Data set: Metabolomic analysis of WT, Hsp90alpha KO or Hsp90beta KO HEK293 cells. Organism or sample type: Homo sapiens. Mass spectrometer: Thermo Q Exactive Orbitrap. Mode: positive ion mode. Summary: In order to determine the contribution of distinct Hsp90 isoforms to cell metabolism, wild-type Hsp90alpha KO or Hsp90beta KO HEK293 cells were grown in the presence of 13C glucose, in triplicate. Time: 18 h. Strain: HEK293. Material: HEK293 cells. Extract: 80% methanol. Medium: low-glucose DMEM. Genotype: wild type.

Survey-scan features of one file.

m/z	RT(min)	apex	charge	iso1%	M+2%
582.272	8.81	4.1e4	-	-	-
252.144	8.81	3.7e4	-	-	-
230.051	8.81	3.6e4	-	-	-
81.053	8.81	3.3e4	-	-	-
227.034	8.81	2.8e4	-	-	-
140.002	8.83	3.1e5	-	-	-
182.032	8.83	2.1e5	-	-	-
167.048	8.83	1.6e5	-	-	-
207.078	8.83	5.8e4	-	-	-
228.098	8.83	5.7e4	-	-	-
146.019	8.83	4.9e4	-	-	-
181.163	8.83	3.7e4	-	-	-
123.092	8.83	2.9e4	-	-	-
134.081	8.85	9.7e4	-	-	-
146.165	8.85	7.1e4	-	-	-
268.010	8.85	5.5e4	-	-	-
287.055	8.85	4.5e4	-	-	-
184.045	8.85	4.2e4	-	-	-
284.143	8.85	4.1e4	-	-	-
252.033	8.85	3.6e4	-	-	-
87.100	8.87	2.1e5	-	-	-
244.129	8.87	1.1e5	-	-	-
343.057	8.87	7.2e4	-	-	-
327.080	8.87	4.2e4	-	-	-
286.053	8.87	3.1e4	-	-	-
200.023	8.89	2.5e5	1	10	-
302.031	8.89	7.7e4	-	-	-
384.034	8.89	3.2e4	-	-	-
249.983	8.89	2.9e4	-	-	-
161.107	8.89	2.6e4	-	-	-
104.992	8.91	1.4e5	-	-	-
251.125	8.91	6.5e4	-	-	-
144.081	8.91	5.1e4	-	-	-
246.108	8.91	4.4e4	-	-	-
102.124	8.91	4.3e4	-	-	-
308.048	8.91	2.8e4	-	-	-
130.154	8.91	2.6e4	-	-	-
222.005	8.93	3.5e5	1	8	-
260.095	8.93	9.4e4	-	-	-
262.981	8.93	9.0e4	-	-	-
206.027	8.93	7.8e4	-	-	-
179.994	8.93	4.0e4	-	-	-
247.004	8.95	4.5e4	-	-	-
152.038	8.98	4.2e4	-	-	-
130.164	8.98	2.5e4	-	-	-
132.066	9.00	1.3e5	-	-	-
203.103	9.00	1.2e5	-	-	-
276.082	9.00	8.1e4	-	-	-
298.046	9.00	6.4e4	-	-	-
282.068	9.00	2.9e4	-	-	-
112.076	9.00	2.8e4	-	-	-
197.090	9.02	2.3e5	1	8	-
203.015	9.02	1.6e5	-	-	-
247.079	9.02	1.1e5	-	-	-
106.086	9.02	7.8e4	-	-	-
281.113	9.02	4.1e4	-	-	-
254.100	9.02	3.5e4	-	-	-
219.072	9.02	3.5e4	-	-	-
293.063	9.02	3.5e4	-	-	-
279.001	9.02	3.2e4	-	-	-
277.089	9.04	3.3e5	1	11	-
272.134	9.04	4.9e4	-	-	-
113.071	9.04	4.2e4	-	-	-
287.074	9.04	3.7e4	-	-	-
194.048	9.06	1.5e5	-	-	-
147.076	9.06	1.3e5	-	-	-
378.133	9.06	5.6e4	-	-	-
211.088	9.08	1.7e5	-	-	-
241.022	9.08	4.9e4	-	-	-
379.077	9.08	2.6e4	-	-	-
281.054	9.10	2.3e5	1	10	-
197.058	9.10	2.3e5	-	-	-
248.124	9.13	8.7e4	-	-	-
186.112	9.13	8.5e4	-	-	-
180.087	9.13	6.2e4	-	-	-
363.057	9.13	5.1e4	-	-	-
194.102	9.13	4.5e4	-	-	-
406.131	9.13	3.5e4	-	-	-
238.012	9.13	3.2e4	-	-	-
270.106	9.13	3.0e4	-	-	-
463.133	9.15	5.6e4	-	-	-
284.134	9.15	5.4e4	-	-	-
188.128	9.15	3.5e4	-	-	-
168.096	9.15	3.4e4	-	-	-
197.053	9.15	3.2e4	-	-	-
385.039	9.15	2.7e4	-	-	-
189.087	9.15	2.5e4	-	-	-
265.077	9.17	1.7e5	1	11	17
303.036	9.17	1.1e5	-	-	-
186.107	9.17	1.0e5	-	-	-
287.059	9.17	8.9e4	-	-	-
322.081	9.17	7.4e4	-	-	-
605.154	9.17	4.2e4	-	-	-
312.136	9.17	3.6e4	-	-	-
238.074	9.17	3.4e4	-	-	-
429.092	9.19	1.8e5	1	18	-
388.139	9.19	1.7e5	-	-	-
389.142	9.19	8.3e4	-	-	-
207.097	9.19	5.1e4	-	-	-
233.107	9.19	4.7e4	-	-	-
434.108	9.19	4.5e4	-	-	-
410.121	9.19	4.3e4	-	-	-
290.153	9.19	4.1e4	-	-	-
142.050	9.19	2.6e4	-	-	-
412.127	9.21	1.1e5	1	19	-
230.113	9.21	3.6e4	-	-	-
464.102	9.21	2.6e4	-	-	-
306.116	9.23	2.6e4	-	-	-
247.129	9.25	6.2e4	-	-	-
371.113	9.25	6.0e4	-	-	-
105.074	9.25	4.7e4	-	-	-
102.131	9.25	3.5e4	-	-	-
247.140	9.27	1.7e5	1	10	-
177.087	9.27	1.3e5	-	-	-
386.079	9.27	5.5e4	-	-	-
260.171	9.27	5.1e4	-	-	-
159.076	9.27	4.5e4	-	-	-
169.097	9.27	2.9e4	-	-	-
166.046	9.30	4.6e4	-	-	-
162.076	9.30	4.5e4	-	-	-
206.102	9.30	4.3e4	-	-	-
100.039	9.30	3.2e4	-	-	-
250.150	9.30	2.8e4	-	-	-
183.043	9.32	1.3e5	-	-	-
245.027	9.32	6.8e4	-	-	-
286.003	9.32	5.0e4	-	-	-
375.063	9.32	4.7e4	-	-	-
270.025	9.32	4.2e4	-	-	-
243.109	9.32	3.9e4	-	-	-
167.053	9.32	3.8e4	-	-	-
369.046	9.32	3.8e4	-	-	-
225.991	9.32	3.7e4	-	-	-
149.027	9.34	2.8e5	-	-	-
286.053	9.34	6.7e4	-	-	-
401.214	9.34	4.7e4	-	-	-
397.045	9.34	4.0e4	-	-	-
353.081	9.34	3.7e4	-	-	-
294.995	9.34	3.1e4	-	-	-
74.024	9.34	3.0e4	-	-	-
148.097	9.36	1.4e5	-	-	-
204.009	9.36	1.4e5	-	-	-
234.108	9.36	6.1e4	-	-	-
256.090	9.36	4.3e4	-	-	-
227.007	9.36	3.5e4	-	-	-
250.009	9.36	2.8e4	-	-	-
128.953	9.38	2.2e5	-	-	-
229.118	9.38	1.2e5	-	-	-
350.154	9.38	1.1e5	-	-	-
290.160	9.38	4.9e4	-	-	-
166.047	9.38	3.8e4	-	-	-
135.102	9.38	3.0e4	-	-	-
283.126	9.38	2.8e4	-	-	-
393.297	9.38	2.6e4	-	-	-
261.144	9.40	8.9e4	-	-	-
198.089	9.40	8.3e4	-	-	-
344.134	9.40	5.2e4	-	-	-
307.041	9.40	4.1e4	-	-	-
102.131	9.40	4.0e4	-	-	-
390.083	9.40	3.8e4	-	-	-
263.073	9.40	3.5e4	-	-	-
553.201	9.40	3.2e4	-	-	-
326.085	9.42	1.3e5	-	-	-
269.081	9.42	1.2e5	-	-	-
142.948	9.42	8.4e4	-	-	-
375.198	9.42	6.9e4	-	-	-
80.948	9.42	6.7e4	-	-	-
209.073	9.42	5.6e4	-	-	-
372.136	9.42	4.4e4	-	-	-
164.930	9.42	4.1e4	-	-	-
254.080	9.42	3.4e4	-	-	-
786.164	9.42	3.0e4	-	-	-
291.063	9.42	2.8e4	-	-	-
285.059	9.44	1.5e5	-	-	-
114.055	9.44	7.0e4	-	-	-
147.022	9.44	6.4e4	-	-	-
279.038	9.44	5.8e4	-	-	-
263.061	9.44	5.3e4	-	-	-
320.065	9.44	5.2e4	-	-	-
308.091	9.44	4.5e4	-	-	-
177.069	9.44	2.9e4	-	-	-
213.098	9.47	1.5e5	-	-	-
410.177	9.47	3.7e4	-	-	-
286.139	9.47	3.6e4	-	-	-
224.059	9.47	3.5e4	-	-	-
234.098	9.47	3.1e4	-	-	-
135.055	9.49	5.5e4	-	-	-
341.086	9.49	5.3e4	-	-	-
228.072	9.49	5.0e4	-	-	-
392.287	9.49	4.4e4	-	-	-
205.118	9.49	4.2e4	-	-	-
168.066	9.49	3.6e4	-	-	-
293.053	9.49	3.3e4	-	-	-
113.034	9.49	3.2e4	-	-	-
227.061	9.49	2.9e4	-	-	-
186.034	9.49	2.9e4	-	-	-
296.066	9.51	1.1e5	-	-	-
283.102	9.51	9.2e4	-	-	-
124.039	9.51	7.2e4	-	-	-
271.060	9.51	5.4e4	-	-	-
307.098	9.51	5.2e4	-	-	-
